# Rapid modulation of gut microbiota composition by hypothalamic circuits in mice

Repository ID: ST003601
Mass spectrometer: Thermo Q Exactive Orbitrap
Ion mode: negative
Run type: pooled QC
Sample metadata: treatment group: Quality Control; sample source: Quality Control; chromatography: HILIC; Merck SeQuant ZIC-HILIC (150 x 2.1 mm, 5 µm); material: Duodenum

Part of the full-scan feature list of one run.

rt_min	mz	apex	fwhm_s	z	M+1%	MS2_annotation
5.11	214.0223	1.1e6	16	1	6
5.16	151.0273	8.9e7	16	1	5
5.16	91.0044	8.1e7	29	1	2
5.16	666.3184	3.5e6	16	1	37
5.16	303.0595	2.3e6	13	-	-
5.16	61.9884	2.0e6	23	-	-
5.16	152.0243	1.1e6	16	-	-
5.32	173.0576	1.8e6	16	1	6
5.32	68.9958	9.8e5	26	-	-
5.38	173.0100	5.3e6	26	1	6
5.38	92.0076	1.9e6	39	-	-
5.38	129.0206	1.1e6	49	1	5
5.76	91.0043	8.1e7	46	-	-
5.87	514.2848	1.8e8	26	1	31
5.98	357.0797	1.1e6	13	-	-
6.03	500.2683	1.5e6	10	-	-
6.09	512.2691	1.2e8	10	1	31	C26H42NO7S-
6.09	89.0250	5.4e6	49	-	-
6.09	487.2368	2.9e6	10	-	-
6.14	510.2526	2.1e6	10	1	29
6.19	91.0043	9.4e7	29	1	2
6.19	133.0155	1.3e7	16	1	4
6.19	112.9869	7.8e6	33	-	-
6.19	203.0680	2.2e6	13	1	7
6.19	61.9882	1.5e6	43	-	-
6.19	183.9927	1.0e6	36	-	-
6.19	417.1193	9.9e5	10	-	-
6.25	209.0672	5.4e6	13	1	6
6.63	766.5418	2.3e6	13	1	46
6.80	91.0043	9.6e7	23	1	2
6.80	89.0250	5.6e6	16	-	-
6.80	742.5396	1.6e6	13	1	46
6.96	91.0043	9.1e7	20	-	-
6.96	514.2449	3.7e6	20	1	27
6.96	514.2528	2.9e6	16	-	-
6.96	833.5188	9.6e5	13	1	58
7.02	514.2847	4.5e8	20	1	30
7.02	128.5744	1.9e6	20	-	-
7.07	91.0043	9.1e7	10	-	-
7.07	89.0250	7.7e6	13	-	-
